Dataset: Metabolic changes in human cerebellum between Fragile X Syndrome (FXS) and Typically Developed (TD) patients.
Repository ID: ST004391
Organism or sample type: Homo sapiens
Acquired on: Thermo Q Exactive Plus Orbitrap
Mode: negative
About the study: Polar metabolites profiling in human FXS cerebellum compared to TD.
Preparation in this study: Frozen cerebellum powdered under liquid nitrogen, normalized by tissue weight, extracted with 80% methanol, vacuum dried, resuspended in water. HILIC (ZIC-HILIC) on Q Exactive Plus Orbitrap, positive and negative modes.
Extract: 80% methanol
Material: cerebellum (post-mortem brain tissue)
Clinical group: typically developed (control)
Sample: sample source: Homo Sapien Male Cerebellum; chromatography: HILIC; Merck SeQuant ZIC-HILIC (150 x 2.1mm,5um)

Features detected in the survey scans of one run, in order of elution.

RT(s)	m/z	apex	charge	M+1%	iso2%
325	114.933	1.8e5	-	-	-
325	156.920	2.8e4	-	-	-
325	218.969	2.8e4	-	-	-
325	314.991	2.8e4	-	-	-
325	229.083	4.1e4	-	-	-
325	273.077	3.2e4	-	-	-
326	162.913	7.9e4	-	-	-
326	159.918	4.7e4	-	-	-
326	162.939	2.5e4	-	-	-
327	355.188	3.7e4	1	15	-
329	131.035	9.4e4	-	-	-
329	150.066	9.1e4	-	-	-
329	130.040	8.2e4	-	-	-
329	138.066	6.4e4	-	-	-
329	95.024	6.3e4	-	-	-
329	108.019	4.9e4	-	-	-
329	202.073	3.9e4	-	-	-
329	160.051	3.5e4	-	-	-
329	134.071	3.5e4	-	-	-
329	94.029	3.4e4	-	-	-
329	166.061	3.2e4	-	-	-
329	116.923	2.6e4	-	-	-
332	160.949	4.0e4	-	-	-
332	164.115	3.8e4	-	-	-
332	127.039	2.7e4	-	-	-
334	208.072	4.6e4	-	-	-
335	184.097	2.3e5	-	-	-
335	213.149	2.7e4	-	-	-
337	289.056	4.4e4	-	-	-
337	205.065	4.1e4	-	-	-
337	152.923	3.2e4	-	-	-
337	122.024	2.9e4	-	-	-
337	302.061	2.5e4	-	-	-
337	138.019	2.4e4	-	-	-
337	330.070	4.0e4	1	8	-
337	366.999	3.0e4	1	16	-
338	237.088	1.3e5	-	-	-
338	186.078	1.3e5	-	-	-
338	150.066	1.2e5	-	-	-
338	105.045	1.2e5	-	-	-
338	121.051	1.2e5	-	-	-
338	196.072	1.1e5	-	-	-
338	131.035	1.0e5	-	-	-
338	280.079	6.0e4	-	-	-
338	198.078	5.9e4	-	-	-
338	107.024	5.6e4	-	-	-
338	245.946	4.7e4	-	-	-
338	110.035	3.7e4	-	-	-
338	164.082	3.5e4	-	-	-
338	201.113	3.1e4	-	-	-
338	151.006	3.0e4	-	-	-
338	110.975	3.0e4	-	-	-
338	295.998	2.9e4	-	-	-
338	131.083	2.8e4	-	-	-
338	128.071	2.7e4	-	-	-
338	128.047	2.7e4	-	-	-
338	107.049	2.6e4	-	-	-
340	101.060	1.6e5	-	-	-
340	120.065	1.5e5	-	-	-
340	119.034	1.1e5	-	-	-
340	155.009	1.1e5	-	-	-
340	247.094	7.5e4	1	15	-
340	186.022	6.8e4	-	-	-
340	315.050	5.3e4	-	-	-
340	203.064	4.9e4	-	-	-
340	127.987	4.7e4	-	-	-
340	128.026	4.3e4	-	-	-
340	295.034	3.5e4	-	-	-
341	150.016	2.0e5	-	-	-
341	275.982	5.0e4	-	-	-
341	190.009	4.0e4	-	-	-
341	250.003	3.0e4	-	-	-
341	136.034	2.5e4	-	-	-
341	418.099	4.1e4	1	16	-
342	279.060	1.8e5	1	12	-
342	111.019	1.6e5	-	-	-
342	225.966	1.6e5	1	11	12
342	87.044	1.3e5	-	-	-
342	230.012	1.1e5	-	-	-
342	129.031	1.0e5	-	-	-
342	229.959	8.5e4	-	-	-
342	322.115	7.5e4	-	-	-
342	339.123	7.0e4	1	12	-
342	396.116	6.9e4	-	-	-
342	164.895	6.4e4	-	-	-
342	165.990	6.1e4	-	-	-
342	209.950	5.7e4	-	-	-
342	267.953	5.6e4	1	24	-
342	165.077	3.5e4	-	-	-
342	201.965	2.6e4	-	-	-
344	91.029	2.3e5	-	-	-
344	148.051	2.2e5	-	-	-
344	171.067	2.0e5	-	-	-
344	131.035	1.9e5	-	-	-
344	157.051	1.9e5	-	-	-
344	134.035	1.8e5	-	-	-
344	136.051	1.7e5	-	-	-
344	163.061	1.6e5	-	-	-
344	159.067	1.5e5	-	-	-
344	120.056	1.5e5	-	-	-
